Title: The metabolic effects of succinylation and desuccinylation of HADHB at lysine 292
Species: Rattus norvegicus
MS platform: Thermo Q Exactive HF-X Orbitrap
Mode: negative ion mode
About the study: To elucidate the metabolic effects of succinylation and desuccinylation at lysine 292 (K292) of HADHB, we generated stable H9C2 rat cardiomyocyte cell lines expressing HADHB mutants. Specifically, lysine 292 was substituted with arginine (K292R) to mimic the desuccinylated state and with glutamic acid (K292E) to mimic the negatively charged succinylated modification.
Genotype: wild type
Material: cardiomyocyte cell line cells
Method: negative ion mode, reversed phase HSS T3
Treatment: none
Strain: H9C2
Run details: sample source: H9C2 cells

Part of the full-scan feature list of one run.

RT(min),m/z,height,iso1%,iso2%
4.71,253.107,3.8e6,13,-
4.71,369.068,3.2e6,21,44
4.71,453.050,2.4e6,-,-
4.71,117.034,2.0e6,-,-
4.71,667.187,1.2e6,-,-
4.71,133.065,8.4e5,-,-
4.71,181.086,8.3e5,-,-
4.71,433.016,6.2e5,-,-
4.71,179.046,5.5e5,-,-
4.71,297.443,5.4e5,-,-
4.71,83.272,5.3e5,-,-
4.71,103.002,5.1e5,-,-
4.71,94.989,5.1e5,-,-
4.72,168.030,4.5e6,-,-
4.72,139.112,1.9e6,-,-
4.72,318.589,6.8e5,-,-
4.72,172.097,5.5e5,-,-
4.72,83.274,4.9e5,-,-
4.73,211.134,3.9e6,16,-
4.73,342.147,1.4e6,-,-
4.73,78.961,5.7e5,-,-
4.73,180.989,5.2e5,-,-
4.75,277.107,5.8e6,13,-
4.75,281.140,1.6e6,-,-
4.75,221.067,1.4e6,-,-
4.75,271.154,1.2e6,-,-
4.75,153.091,7.4e5,-,-
4.75,233.117,6.4e5,-,-
4.75,253.217,6.2e5,-,-
4.75,211.043,5.6e5,-,-
4.75,285.170,5.1e5,-,-
4.76,137.060,5.7e5,-,-
4.76,127.014,5.7e5,-,-
4.76,139.039,5.0e5,-,-
4.77,180.029,3.2e6,-,-
4.77,99.008,1.3e6,-,-
4.77,299.096,9.4e5,-,-
4.77,460.211,6.0e5,-,-
4.77,243.160,5.1e5,-,-
4.78,187.133,4.6e6,-,-
4.78,279.124,1.9e6,-,-
4.78,223.018,1.8e6,-,-
4.78,354.173,7.4e5,-,-
4.78,120.011,6.6e5,-,-
4.78,352.118,6.6e5,-,-
4.78,427.190,6.5e5,-,-
4.78,231.102,5.0e5,-,-
4.78,195.067,4.8e5,-,-
4.80,163.075,1.3e6,-,-
4.80,522.279,6.2e5,-,-
4.80,96.976,5.5e5,-,-
4.80,263.128,5.3e5,-,-
4.81,492.124,2.7e6,-,-
4.81,301.201,4.7e5,-,-
4.82,223.082,1.3e6,-,-
4.83,285.033,3.5e6,-,-
4.83,236.095,9.6e5,-,-
4.83,225.124,8.5e5,-,-
4.83,193.089,8.1e5,-,-
4.83,572.212,5.4e5,-,-
4.85,287.139,3.3e6,-,-
4.85,259.113,2.5e6,-,-
4.85,308.099,1.9e6,-,-
4.85,99.044,8.5e5,-,-
4.85,599.324,4.9e5,-,-
4.85,87.011,4.8e5,-,-
4.85,127.112,4.7e5,-,-
4.86,260.104,1.4e6,-,-
4.86,401.094,1.2e6,-,-
4.86,146.965,7.1e5,-,-
4.86,229.144,7.0e5,-,-
4.86,259.155,6.5e5,-,-
4.87,124.132,5.5e6,-,-
4.87,253.144,4.4e6,24,-
4.87,193.099,3.1e6,-,-
4.87,199.169,1.9e6,-,-
4.87,154.091,1.9e6,-,-
4.87,207.142,1.6e6,-,-
4.87,362.106,1.6e6,-,-
4.87,186.166,1.5e6,-,-
4.87,284.129,1.3e6,-,-
4.87,356.126,1.1e6,-,-
4.87,184.104,1.1e6,-,-
4.87,259.009,8.5e5,-,-
4.87,157.050,8.2e5,-,-
4.87,127.143,7.4e5,-,-
4.87,144.991,7.1e5,-,-
4.87,354.051,6.6e5,-,-
4.87,180.058,6.6e5,-,-
4.87,123.008,6.6e5,-,-
4.87,115.058,6.5e5,-,-
4.87,818.595,6.1e5,-,-
4.87,140.034,6.0e5,-,-
4.87,187.060,5.6e5,-,-
4.87,235.100,5.6e5,-,-
4.87,302.107,5.5e5,-,-
4.87,174.946,5.3e5,-,-
4.88,255.123,1.2e6,-,-
4.88,290.151,9.4e5,-,-
4.88,140.011,7.9e5,-,-
